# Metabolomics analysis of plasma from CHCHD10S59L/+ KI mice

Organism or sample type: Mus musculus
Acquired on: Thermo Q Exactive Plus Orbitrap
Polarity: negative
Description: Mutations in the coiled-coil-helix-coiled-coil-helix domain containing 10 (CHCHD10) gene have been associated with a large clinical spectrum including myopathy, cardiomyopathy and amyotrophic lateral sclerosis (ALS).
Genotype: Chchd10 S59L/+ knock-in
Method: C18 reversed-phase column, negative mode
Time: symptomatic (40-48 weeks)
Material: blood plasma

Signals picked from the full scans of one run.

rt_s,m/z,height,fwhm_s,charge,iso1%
618,421.041,2.1e5,3,-,-
618,427.058,1.9e5,5,-,-
618,239.069,1.6e5,4,-,-
618,285.066,6.5e5,4,1,15
618,475.280,2.0e5,3,-,-
618,324.144,1.7e5,41,-,-
618,257.159,2.2e5,24,-,-
618,258.171,2.2e5,5,-,-
618,323.021,1.9e5,4,-,-
619,413.267,1.6e5,5,-,-
619,118.926,3.8e5,4,-,-
619,321.183,3.6e5,3,1,25
619,299.112,1.8e5,6,-,-
620,371.256,6.8e5,3,1,23
620,329.161,1.8e5,6,-,-
620,241.106,3.7e5,3,1,14
621,291.122,5.8e5,4,1,18
621,253.145,3.1e5,4,1,15
621,298.979,2.1e5,7,-,-
621,425.267,2.7e5,3,1,34
621,389.183,2.5e5,4,1,23
621,334.012,2.0e5,6,-,-
622,460.319,1.9e5,3,1,26
622,440.278,2.2e5,3,1,22
622,359.110,1.5e5,4,-,-
622,325.156,4.1e5,3,1,25
622,257.140,4.1e5,5,1,16
622,166.087,3.3e5,3,-,-
622,271.156,2.9e5,9,1,15
623,367.224,1.8e5,5,1,19
623,118.926,3.2e5,2,-,-
623,157.086,3.5e5,3,-,-
623,357.240,3.1e5,3,1,26
623,343.213,2.0e5,15,1,24
623,564.088,1.5e5,3,1,30
624,496.100,4.9e5,4,1,26
624,169.086,2.5e5,4,-,-
624,185.118,1.0e6,4,1,11
624,253.106,1.6e5,3,-,-
624,118.926,3.2e5,2,-,-
624,251.177,1.5e5,3,-,-
625,385.224,2.7e5,11,-,-
625,295.117,1.6e5,5,-,-
625,259.055,2.8e5,3,1,12
625,370.224,1.5e5,9,-,-
625,273.135,6.7e5,4,-,-
625,207.012,4.4e5,14,-,-
626,141.091,2.6e5,4,-,-
626,242.176,3.5e5,4,1,17
626,215.092,1.7e5,9,-,-
626,482.084,3.6e5,4,1,26
626,227.129,3.1e5,7,-,-
627,259.119,4.6e5,3,1,12
627,323.109,2.6e5,4,1,20
627,363.019,1.9e5,6,-,-
627,313.128,1.7e5,3,-,-
627,365.197,1.7e5,10,-,-
627,245.140,1.0e6,3,1,13
627,255.122,6.6e5,3,1,13
627,200.129,5.1e5,3,1,13
627,241.108,2.2e5,4,-,-
628,385.235,1.8e5,4,-,-
628,357.193,1.7e5,5,-,-
628,239.048,3.8e5,3,-,-
628,296.187,2.0e5,7,-,-
629,299.150,4.6e5,4,1,18
629,285.219,1.8e5,3,-,-
629,211.097,1.8e5,4,-,-
630,313.120,4.0e5,4,1,24
630,475.205,2.3e5,2,1,23
630,239.078,2.2e5,17,-,-
630,407.217,7.7e5,3,1,21
630,253.099,1.9e5,3,-,-
631,335.172,2.9e5,4,1,18
631,257.140,6.6e5,6,1,13
631,300.182,1.7e5,4,-,-
631,118.926,3.2e5,5,-,-
631,289.166,2.5e5,4,-,-
631,301.039,2.4e5,4,-,-
632,261.171,8.4e5,3,1,17
632,329.159,1.5e5,4,-,-
632,214.145,4.1e5,3,1,16
632,211.134,1.9e5,4,-,-
632,325.166,1.7e5,6,-,-
633,221.037,2.9e5,3,-,-
633,266.989,2.5e5,4,1,14
633,153.018,2.8e5,1,-,-
633,364.136,2.5e5,4,-,-
633,263.177,2.2e5,3,-,-
633,372.239,1.6e5,5,-,-
633,179.107,5.1e5,3,1,17
633,245.080,2.0e5,3,-,-
634,197.118,3.0e5,5,-,-
634,272.151,2.6e5,3,1,19
634,213.113,5.8e5,4,1,15
634,421.188,1.8e5,3,1,28
634,100.932,1.6e5,2,-,-
634,271.156,2.8e5,3,-,-
635,118.926,4.5e5,2,-,-
635,301.123,2.3e5,5,-,-
635,146.938,3.8e5,118,-,-
635,117.924,3.5e5,112,-,-
635,411.251,1.6e5,9,-,-
635,373.125,1.7e5,4,-,-
636,589.390,8.3e5,3,1,29
636,441.171,7.4e5,3,1,34
636,413.267,5.9e5,4,-,-
636,146.960,5.9e5,13,-,-
636,614.332,5.4e5,7,1,34
636,305.137,4.1e5,4,-,-
636,503.214,3.2e5,3,-,-
636,399.251,2.7e5,3,-,-
636,379.060,2.4e5,2,-,-
636,403.198,2.3e5,5,-,-
636,214.108,1.7e5,7,-,-
636,218.982,1.7e5,4,-,-
636,366.241,1.6e5,2,-,-
636,132.922,1.1e6,83,-,-
636,117.918,9.6e5,27,-,-
636,102.956,8.5e5,217,-,-
636,114.933,8.3e5,70,-,-
636,134.894,6.4e5,7,-,-
636,164.927,5.4e5,217,-,-
636,169.086,4.5e5,3,-,-
636,273.135,4.2e5,4,1,21
636,153.018,3.9e5,6,-,-
636,453.191,2.7e5,3,1,36
636,225.113,2.4e5,4,-,-
636,259.119,2.3e5,4,-,-
636,245.013,2.1e5,3,-,-
636,467.313,1.9e5,3,-,-
636,97.930,1.7e5,3,-,-
636,612.317,1.7e5,9,1,58
636,423.160,1.7e5,3,-,-
636,246.887,1.7e5,5,-,-
636,128.949,7.3e5,6,-,-
636,159.102,5.6e5,11,-,-
636,100.925,4.5e5,7,-,-
636,185.081,3.0e5,5,-,-
636,520.911,2.5e5,4,-,-
636,110.975,2.1e5,6,-,-
636,136.891,2.0e5,5,-,-
636,166.924,2.0e5,24,-,-
636,207.967,1.7e5,20,-,-
636,61.987,4.1e5,3,-,-
636,114.989,1.5e5,12,-,-
637,383.208,2.1e5,17,-,-
637,100.932,2.1e5,4,-,-
637,415.282,2.1e5,4,-,-
637,317.161,1.9e5,2,-,-
637,345.229,1.8e5,13,-,-
637,126.904,1.8e5,8,-,-
637,208.061,8.2e5,4,-,-
637,145.050,8.2e5,27,-,-
637,118.926,4.7e5,3,-,-
637,327.193,2.2e5,6,-,-
637,407.218,2.6e5,3,-,-
637,276.049,2.2e5,3,-,-
637,326.234,2.1e5,2,-,-
638,164.071,4.4e5,4,-,-
638,257.103,1.5e5,7,-,-
638,173.926,3.7e5,109,-,-
638,61.987,3.5e5,62,-,-
638,199.134,2.5e5,3,-,-
638,258.171,1.6e5,7,-,-
639,313.166,1.9e5,5,-,-
639,299.151,3.6e5,4,-,-
639,388.234,2.7e5,8,-,-
639,200.129,3.8e5,4,1,14
640,341.115,2.2e5,3,1,21
640,259.155,2.1e5,4,-,-
641,309.133,6.7e5,4,-,-
641,377.120,1.6e5,4,-,-
641,100.932,2.3e5,4,-,-
642,225.074,6.2e5,3,1,10
642,299.045,2.0e5,2,-,-
642,113.096,1.8e5,3,-,-
642,141.091,1.7e5,4,-,-
642,293.062,1.5e5,3,-,-
643,305.062,3.0e5,3,-,-
643,153.018,2.2e5,4,-,-
643,373.050,1.5e5,3,-,-
643,241.145,6.4e5,6,1,17
644,241.106,4.0e5,3,1,11
644,276.092,2.6e5,5,-,-
644,211.058,4.6e5,9,1,14
644,285.171,3.4e5,4,1,15
644,367.213,2.6e5,31,1,22
644,118.926,3.6e5,5,-,-
644,207.102,1.6e5,4,-,-
645,209.118,4.1e5,3,1,15
645,253.145,2.3e5,4,-,-
645,271.019,1.6e5,3,-,-
646,441.074,3.6e5,4,1,21
646,393.229,3.4e5,4,1,40
646,337.037,2.5e5,3,-,-
646,295.070,2.4e5,3,-,-
646,197.118,7.6e5,4,1,12
646,367.069,4.9e5,3,1,17
646,435.057,2.4e5,4,1,21
